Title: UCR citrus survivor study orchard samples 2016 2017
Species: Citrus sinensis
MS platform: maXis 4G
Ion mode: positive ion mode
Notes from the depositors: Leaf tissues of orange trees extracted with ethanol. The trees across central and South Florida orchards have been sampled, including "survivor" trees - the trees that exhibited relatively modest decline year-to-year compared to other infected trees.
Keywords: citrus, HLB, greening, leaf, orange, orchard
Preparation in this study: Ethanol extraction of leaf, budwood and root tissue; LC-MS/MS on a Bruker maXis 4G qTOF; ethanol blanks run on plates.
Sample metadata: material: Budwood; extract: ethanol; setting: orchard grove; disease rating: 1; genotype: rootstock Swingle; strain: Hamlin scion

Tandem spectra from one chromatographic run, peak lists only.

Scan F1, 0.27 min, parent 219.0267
[203.099,7]  [201.114,9]  [173.095,4]  [172.094,40]  [159.012,5]  [155.117,10]  [130.046,6]  [128.025,12]
[116.071,33]  [110.028,10]  [105.071,9]  [104.069,100]  [97.029,10]  [89.106,9]  [87.042,9]

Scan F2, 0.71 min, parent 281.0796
[281.084,100]  [279.102,8]  [265.946,7]  [265.156,8]  [262.898,7]  [233.028,7]  [232.037,8]  [229.090,8]
[217.995,12]  [206.123,7]  [202.989,10]  [202.933,12]  [193.932,7]  [193.035,8]  [180.943,7]  [177.062,25]
[153.950,9]  [120.080,8]  [117.055,6]

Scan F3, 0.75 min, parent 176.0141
[176.015,80]  [170.043,54]  [166.987,43]  [164.018,56]  [158.008,52]  [157.047,43]  [150.018,100]  [121.104,61]
[83.084,33]

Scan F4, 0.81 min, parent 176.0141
[176.018,54]  [172.967,27]  [166.990,31]  [166.012,54]  [161.035,49]  [159.005,59]  [158.969,71]  [157.999,86]
[156.964,100]  [156.943,29]  [154.954,36]  [143.007,64]  [138.964,27]  [134.036,42]  [132.003,64]  [129.020,31]
[122.951,39]  [106.026,51]  [97.030,41]  [88.955,32]

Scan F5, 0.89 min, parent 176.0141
[176.015,100]  [166.982,42]  [161.035,75]  [157.998,43]  [152.950,32]  [129.025,77]  [116.072,43]  [115.999,35]
[112.972,37]  [103.989,35]

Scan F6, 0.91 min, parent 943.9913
[943.996,100]  [922.000,5]  [894.889,4]  [863.131,7]  [850.442,7]  [846.195,6]  [807.988,6]  [752.681,6]
[745.071,9]  [743.915,6]  [718.496,5]  [677.970,8]  [648.903,4]  [647.003,5]  [601.359,8]  [595.727,8]
[517.431,7]  [504.901,6]  [410.992,8]  [359.919,7]  [345.033,6]  [325.843,11]  [317.936,9]  [271.028,5]
[264.956,6]  [156.127,8]

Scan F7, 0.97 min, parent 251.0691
[251.065,100]  [248.096,6]  [241.041,6]  [237.125,5]  [237.034,7]  [236.961,7]  [235.949,6]  [234.952,16]
[234.913,13]  [232.927,3]  [229.096,6]  [227.035,10]  [216.041,10]  [210.119,6]  [170.048,8]  [139.039,7]
[136.061,18]

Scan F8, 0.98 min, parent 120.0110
[120.010,100]  [97.996,14]  [96.995,45]  [84.957,10]  [78.984,5]

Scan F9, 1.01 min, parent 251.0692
[251.068,100]  [240.008,6]  [238.080,7]  [237.022,7]  [234.951,42]  [234.921,6]  [233.142,8]  [227.023,8]
[221.073,6]  [216.938,3]  [208.053,6]  [189.875,4]  [180.949,7]  [177.068,9]  [175.975,9]  [150.092,7]
[136.062,12]  [128.042,4]  [86.095,7]

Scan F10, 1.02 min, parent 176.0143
[176.016,100]  [160.980,25]  [158.147,24]  [158.005,79]  [156.961,84]  [150.014,84]  [145.030,46]  [128.969,46]
[84.955,29]

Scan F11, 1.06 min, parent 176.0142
[176.012,53]  [170.959,35]  [170.047,30]  [167.029,20]  [158.962,19]  [158.003,100]  [148.015,23]  [143.990,17]
[128.952,13]  [125.006,23]  [120.954,19]  [116.931,29]  [101.025,17]  [97.996,27]

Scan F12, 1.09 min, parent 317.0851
[317.087,95]  [315.070,16]  [304.096,7]  [303.006,5]  [299.117,7]  [298.049,6]  [297.061,9]  [282.091,8]
[278.702,10]  [276.079,7]  [233.035,4]  [229.085,4]  [223.064,6]  [220.067,5]  [201.121,5]  [197.006,6]
[195.072,7]  [168.165,6]  [165.036,7]  [163.060,5]  [162.082,6]  [156.066,7]  [153.058,16]  [150.068,4]
[149.063,27]  [147.038,11]  [129.016,5]  [128.042,5]  [127.039,6]  [123.043,8]  [123.006,7]  [121.065,6]
[106.039,11]  [105.033,100]  [102.026,7]  [101.023,15]

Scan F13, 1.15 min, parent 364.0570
[364.054,19]  [362.208,16]  [341.054,9]  [335.978,11]  [329.016,11]  [317.012,9]  [309.012,11]  [294.922,11]
[284.109,14]  [266.054,11]  [255.121,14]  [255.016,9]  [254.044,9]  [237.001,9]  [229.098,15]  [219.019,15]
[215.089,11]  [210.987,11]  [206.992,10]  [203.089,11]  [203.010,15]  [201.005,9]  [200.090,15]  [198.062,10]
[189.012,11]  [187.137,10]  [177.011,10]  [163.043,9]  [158.993,26]  [132.959,9]  [131.002,12]  [130.053,9]
[128.038,10]  [127.039,100]  [105.038,19]  [86.094,12]

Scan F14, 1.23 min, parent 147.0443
[147.046,100]  [129.146,8]  [119.047,25]  [118.942,8]  [113.060,6]  [112.110,5]  [97.992,7]  [92.057,9]

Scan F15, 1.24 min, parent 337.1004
[337.102,100]  [321.097,4]  [321.032,4]  [308.896,4]  [304.080,8]  [302.977,4]  [297.270,4]  [294.929,6]
[276.917,4]  [265.019,5]  [258.893,4]  [253.024,4]  [249.104,5]  [249.062,4]  [229.085,3]  [197.072,5]
[188.983,5]  [172.074,6]  [169.099,4]  [167.068,7]  [165.971,6]  [160.974,4]  [160.016,8]  [156.114,6]
[155.073,22]  [151.078,7]  [147.049,11]  [145.025,4]  [141.089,6]  [139.077,4]  [135.083,4]  [127.039,10]
[122.028,14]  [97.068,8]  [97.028,4]  [83.046,4]

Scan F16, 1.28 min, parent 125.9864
[120.981,13]  [114.015,11]  [97.993,14]  [97.005,16]  [88.023,13]  [85.962,8]  [84.960,100]  [84.937,9]

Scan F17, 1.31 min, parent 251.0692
[251.068,100]  [241.041,9]  [235.920,20]  [235.898,11]  [234.945,21]  [233.077,9]  [231.050,9]  [225.996,13]
[219.033,12]  [218.039,6]  [214.056,5]  [213.976,6]  [199.148,5]  [188.064,17]  [177.056,14]  [175.029,7]
[172.976,13]  [171.034,11]  [146.040,14]  [115.075,9]  [86.030,9]

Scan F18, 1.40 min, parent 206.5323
[203.040,15]  [195.021,10]  [189.130,20]  [188.069,27]  [187.057,8]  [184.990,10]  [179.058,8]  [178.046,10]
[177.068,17]  [174.987,25]  [166.113,12]  [161.005,11]  [159.094,8]  [152.118,14]  [151.040,10]  [150.994,15]
[146.060,13]  [145.027,9]  [144.001,22]  [127.044,10]  [117.058,8]  [109.096,11]  [108.088,15]  [105.035,100]
[85.026,13]

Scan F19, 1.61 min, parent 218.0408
[214.932,3]  [208.073,5]  [208.049,6]  [208.029,4]  [205.073,5]  [205.055,7]  [204.058,6]  [202.064,6]
[201.106,3]  [196.068,7]  [196.017,5]  [194.945,4]  [193.002,8]  [190.967,6]  [188.968,3]  [178.975,4]
[177.012,10]  [176.986,4]  [176.940,4]  [173.084,3]  [159.000,3]  [152.951,3]  [144.987,3]  [131.033,6]
[125.013,4]  [106.040,8]  [105.033,100]  [99.060,4]  [88.952,3]  [77.038,4]

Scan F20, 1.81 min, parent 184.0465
[177.978,17]  [174.978,11]  [170.047,21]  [169.930,7]  [169.221,8]  [161.015,20]  [160.967,17]  [159.969,100]
[143.951,6]  [141.956,7]  [133.980,8]  [131.970,9]  [113.964,50]  [97.968,7]  [84.961,8]

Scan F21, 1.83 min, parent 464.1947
[464.193,100]  [462.149,19]  [462.101,25]  [416.078,10]  [349.084,9]  [345.130,10]  [316.064,9]  [295.160,9]
[289.072,11]  [286.137,19]  [285.129,34]  [280.072,14]  [275.081,11]  [269.041,11]  [254.084,8]  [253.072,10]
[248.023,9]  [241.070,9]  [235.105,9]  [219.018,12]  [214.049,13]  [213.093,9]  [211.102,17]  [204.123,10]
[177.057,11]  [167.110,9]  [161.130,9]  [161.061,19]  [154.050,22]  [152.110,32]  [151.041,43]  [133.052,19]
[121.062,13]  [119.048,9]  [108.020,9]  [85.032,8]

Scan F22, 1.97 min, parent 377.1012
[377.099,100]  [368.122,17]  [353.818,16]  [353.116,18]  [353.090,34]  [352.049,17]  [351.070,16]  [339.134,22]
[325.100,30]  [308.064,17]  [308.037,21]  [296.073,27]  [296.047,24]  [293.028,16]  [281.068,42]  [281.045,35]
[279.055,31]  [275.067,20]  [272.066,23]  [264.075,27]  [261.026,26]  [260.098,17]  [246.049,17]  [243.020,18]
[222.042,23]  [220.067,23]  [213.060,18]  [209.054,16]  [205.012,16]  [177.055,44]  [176.040,27]  [145.027,41]
[144.079,16]  [133.033,31]  [85.033,16]  [81.032,17]

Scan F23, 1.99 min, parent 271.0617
[271.061,78]  [265.060,5]  [264.055,11]  [256.135,11]  [253.087,9]  [252.085,6]  [249.067,13]  [247.050,4]
[240.055,14]  [238.074,14]  [237.065,8]  [234.077,5]  [230.074,6]  [228.066,5]  [226.089,5]  [222.043,5]
[221.047,4]  [220.064,12]  [209.049,6]  [207.087,9]  [206.082,35]  [202.089,17]  [202.055,4]  [196.067,6]
[193.056,4]  [188.072,7]  [176.036,4]  [172.076,7]  [166.088,13]  [162.091,4]  [146.060,7]  [144.084,4]
[121.086,8]  [120.081,100]  [116.003,6]  [100.991,4]

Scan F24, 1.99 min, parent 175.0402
[166.034,76]  [164.035,32]  [156.972,38]  [149.006,49]  [141.018,24]  [140.010,32]  [133.035,47]  [131.998,24]
[131.981,41]  [131.052,19]  [130.040,44]  [120.081,85]  [91.054,100]

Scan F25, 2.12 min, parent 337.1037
[337.105,100]  [326.116,5]  [325.111,9]  [314.090,20]  [305.081,16]  [304.075,5]  [301.094,5]  [299.104,5]
[296.073,15]  [296.042,5]  [285.063,5]  [284.729,7]  [282.073,9]  [281.048,6]  [273.301,7]  [272.206,6]
[272.063,17]  [272.027,5]  [269.070,5]  [267.084,6]  [264.978,5]  [259.071,6]  [257.063,5]  [241.031,5]
[180.079,6]  [177.055,13]  [177.016,15]  [151.084,5]  [150.021,8]  [147.044,11]  [146.030,5]  [134.995,5]
[134.072,6]  [134.031,5]  [119.044,5]  [98.976,14]

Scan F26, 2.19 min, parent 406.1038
[406.102,100]  [395.074,13]  [384.102,11]  [377.062,39]  [367.053,11]  [355.215,12]  [350.060,13]  [342.148,11]
[337.098,14]  [334.082,18]  [333.068,12]  [328.079,12]  [321.067,11]  [320.099,18]  [316.036,16]  [303.076,11]
[298.059,13]  [281.079,11]  [269.047,14]  [261.054,11]  [250.042,13]  [237.029,12]  [229.092,16]  [219.018,27]
[207.102,14]  [197.012,13]  [196.063,11]  [189.081,13]  [177.051,18]  [165.095,13]  [158.989,17]  [158.905,13]
[145.051,18]  [139.115,25]  [129.054,21]  [122.104,11]

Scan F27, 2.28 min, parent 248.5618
[247.049,6]  [246.059,36]  [245.084,3]  [239.042,10]  [238.054,5]  [237.183,6]  [237.053,37]  [233.288,5]
[233.034,4]  [224.951,5]  [222.033,5]  [221.035,9]  [215.015,4]  [214.059,4]  [205.066,5]  [203.022,38]
[202.090,3]  [195.048,3]  [195.020,4]  [185.008,9]  [183.003,4]  [179.027,19]  [177.008,4]  [163.075,3]
[161.013,11]  [152.044,7]  [151.040,100]  [143.000,9]  [141.026,4]  [134.996,4]  [125.994,4]  [124.993,16]
[121.100,3]  [108.021,7]  [98.975,4]  [95.047,3]

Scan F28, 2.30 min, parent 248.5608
[247.028,6]  [246.280,2]  [246.218,5]  [246.059,42]  [246.021,5]  [237.778,5]  [237.053,31]  [236.096,6]
[221.033,24]  [209.114,3]  [205.069,7]  [204.024,9]  [203.026,29]  [201.042,5]  [193.082,4]  [189.057,3]
[185.010,5]  [182.005,4]  [179.021,13]  [177.007,5]  [165.003,3]  [161.014,8]  [159.032,2]  [158.995,9]
[157.068,4]  [152.044,12]  [151.040,100]  [144.002,4]  [143.004,19]  [137.134,4]  [133.066,7]  [127.041,4]
[124.993,12]  [98.973,3]

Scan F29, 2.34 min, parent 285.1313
[285.132,100]  [273.080,3]  [263.089,3]  [263.052,6]  [261.062,19]  [253.093,3]  [253.064,3]  [252.201,3]
[252.061,14]  [252.010,3]  [241.909,2]  [237.018,2]  [235.025,2]  [233.079,3]  [224.079,3]  [221.019,3]
[219.018,2]  [209.047,3]  [203.020,7]  [201.006,2]  [193.116,2]  [185.009,4]  [182.054,4]  [181.049,16]
[179.023,3]  [177.006,3]  [171.068,3]  [161.013,3]  [158.998,2]  [147.083,3]  [143.003,5]  [133.026,2]
[132.958,2]  [121.034,2]  [113.063,3]  [81.031,2]

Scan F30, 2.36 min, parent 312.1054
[312.107,100]  [304.076,13]  [303.102,14]  [288.148,13]  [283.076,9]  [278.944,9]  [261.083,13]  [261.046,10]
[259.059,10]  [245.034,14]  [241.048,14]  [240.085,43]  [231.077,22]  [230.880,9]  [221.117,13]  [221.049,10]
[215.026,8]  [207.098,9]  [207.062,8]  [195.014,16]  [193.090,10]  [191.006,8]  [177.057,37]  [177.005,10]
[167.068,19]  [166.094,12]  [158.995,25]  [153.056,10]  [151.038,25]  [149.057,36]  [140.984,9]  [134.977,10]
[105.032,9]  [98.975,18]  [93.076,10]  [91.045,8]

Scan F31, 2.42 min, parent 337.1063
[337.102,100]  [335.374,10]  [335.101,20]  [328.051,8]  [324.092,10]  [316.071,8]  [312.930,14]  [309.061,10]
[309.021,8]  [295.065,14]  [291.026,10]  [288.084,11]  [281.106,8]  [278.080,8]  [275.110,13]  [262.192,10]
[251.911,8]  [251.050,22]  [219.173,10]  [207.061,14]  [207.031,11]  [205.024,8]  [203.102,10]  [201.007,9]
[193.047,12]  [181.051,8]  [177.056,19]  [175.027,8]  [174.053,8]  [161.131,8]  [161.056,18]  [159.062,12]
[118.084,14]  [118.042,11]  [86.032,10]  [81.029,9]

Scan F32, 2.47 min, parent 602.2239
[602.225,100]  [600.166,4]  [599.261,8]  [599.219,5]  [533.174,4]  [531.181,5]  [486.306,5]  [470.122,4]
[397.174,8]  [396.162,19]  [386.106,4]  [373.099,6]  [355.103,4]  [349.148,4]  [346.242,4]  [345.243,18]
[343.224,5]  [327.157,4]  [317.047,4]  [299.086,4]  [294.094,4]  [276.068,4]  [263.025,5]  [249.110,5]
[235.114,20]  [234.117,68]  [234.084,7]  [207.066,20]  [203.029,4]  [190.087,10]  [183.108,5]  [177.057,5]
[175.063,5]  [175.043,6]  [160.077,4]  [127.036,6]

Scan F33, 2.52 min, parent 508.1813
[508.177,100]  [506.245,5]  [506.200,4]  [505.250,5]  [476.010,4]  [459.217,4]  [425.141,8]  [398.081,7]
[394.215,4]  [385.155,8]  [369.141,4]  [300.099,4]  [299.092,11]  [287.045,5]  [283.095,4]  [282.145,4]
[281.078,32]  [269.077,9]  [261.132,15]  [260.131,28]  [251.069,15]  [243.124,11]  [242.119,68]  [223.100,10]
[213.071,11]  [212.068,6]  [210.093,12]  [207.065,21]  [201.091,4]  [188.236,4]  [188.070,31]  [181.049,6]
[177.056,4]  [175.044,5]  [148.104,5]  [147.046,6]

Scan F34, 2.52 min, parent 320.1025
[320.105,35]  [318.062,10]  [314.085,10]  [311.097,27]  [308.074,12]  [300.083,9]  [298.069,14]  [296.101,13]
[289.078,13]  [284.149,8]  [281.077,33]  [279.241,10]  [255.073,9]  [249.110,13]  [249.025,15]  [243.850,10]
[235.005,20]  [233.077,11]  [222.029,9]  [221.059,10]  [202.053,17]  [193.084,16]  [191.008,20]  [176.985,9]
[167.071,100]  [165.087,10]  [163.145,8]  [162.019,12]  [158.998,16]  [151.038,10]  [137.061,9]  [132.962,9]
[132.057,8]  [121.067,10]  [115.054,10]  [90.976,9]

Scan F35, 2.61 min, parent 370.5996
[359.092,29]  [354.097,9]  [351.107,10]  [350.085,10]  [349.190,10]  [341.039,12]  [335.085,24]  [335.007,9]
[327.158,32]  [327.088,9]  [326.131,13]  [326.074,100]  [307.099,9]  [275.140,9]  [272.044,10]  [272.006,9]
[271.104,10]  [251.050,10]  [237.031,15]  [231.053,9]  [219.015,9]  [207.064,41]  [201.011,10]  [177.056,51]
[176.047,14]  [175.044,21]  [170.996,9]  [165.053,9]  [161.057,12]  [147.041,14]  [145.029,19]  [134.032,12]
[133.029,11]  [127.044,11]  [109.068,9]  [105.070,9]

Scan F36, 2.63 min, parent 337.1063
[337.107,100]  [335.119,12]  [335.074,10]  [325.045,7]  [321.113,6]  [312.072,5]  [309.123,12]  [304.069,8]
[287.088,6]  [286.084,6]  [279.097,8]  [263.023,5]  [242.911,6]  [236.070,7]  [229.099,8]  [224.026,6]
[222.029,5]  [217.040,6]  [211.075,8]  [205.051,11]  [203.994,6]  [186.007,6]  [185.022,6]  [178.057,8]
[177.044,11]  [177.002,6]  [163.145,5]  [161.137,6]  [159.045,5]  [147.041,7]  [145.031,7]  [140.003,5]
[137.056,6]  [105.068,6]  [95.084,14]  [86.095,6]

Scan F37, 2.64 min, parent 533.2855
[533.288,33]  [517.165,3]  [370.125,2]  [369.118,10]  [355.122,4]  [351.105,4]  [310.105,2]  [259.097,6]
[208.071,6]  [207.067,100]  [206.073,2]  [205.067,2]  [177.053,8]  [176.043,3]  [175.039,20]  [160.077,4]
[147.046,7]  [137.061,2]

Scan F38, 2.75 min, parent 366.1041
[344.087,5]  [344.023,3]  [343.087,100]  [334.326,3]  [334.083,58]  [333.078,2]  [326.081,5]  [325.076,53]
[304.088,9]  [303.087,39]  [301.073,4]  [291.036,2]  [269.034,3]  [261.048,3]  [259.043,4]  [255.041,2]
[250.040,3]  [237.028,9]  [221.034,3]  [219.020,4]  [207.065,4]  [203.024,4]  [201.009,7]  [195.020,4]
[189.009,5]  [185.011,3]  [179.034,3]  [179.022,3]  [177.055,14]  [161.011,3]  [154.023,3]  [153.019,23]
[143.002,5]  [129.056,4]  [124.995,2]  [85.029,5]

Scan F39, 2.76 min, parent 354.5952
[343.090,85]  [342.987,15]  [335.081,37]  [334.082,100]  [333.065,12]  [329.083,12]  [326.271,13]  [326.088,13]
[325.077,62]  [305.083,16]  [304.084,18]  [303.086,58]  [301.071,36]  [287.059,12]  [285.086,13]  [274.056,16]
[269.039,21]  [268.043,12]  [263.056,15]  [261.080,12]  [261.059,11]  [259.059,12]  [237.029,44]  [235.002,15]
[210.028,15]  [201.056,13]  [185.003,12]  [181.036,14]  [179.071,13]  [178.064,15]  [177.057,26]  [153.019,38]
[137.057,13]  [129.057,17]  [109.031,13]  [86.031,11]

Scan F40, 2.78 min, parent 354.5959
[343.089,100]  [342.072,11]  [334.324,13]  [334.080,37]  [326.102,12]  [325.074,48]  [306.088,11]  [305.067,16]
[303.088,40]  [301.083,14]  [294.087,13]  [291.059,13]  [272.056,16]  [271.057,14]  [269.035,12]  [267.064,14]
[266.089,11]  [265.086,20]  [233.021,13]  [221.046,15]  [219.021,18]  [207.067,11]  [202.988,11]  [202.057,24]
[201.058,43]  [198.024,12]  [191.086,16]  [177.059,35]  [175.042,11]  [171.023,13]  [158.999,12]  [153.019,21]
[137.059,14]  [133.027,11]  [127.039,18]  [85.030,19]
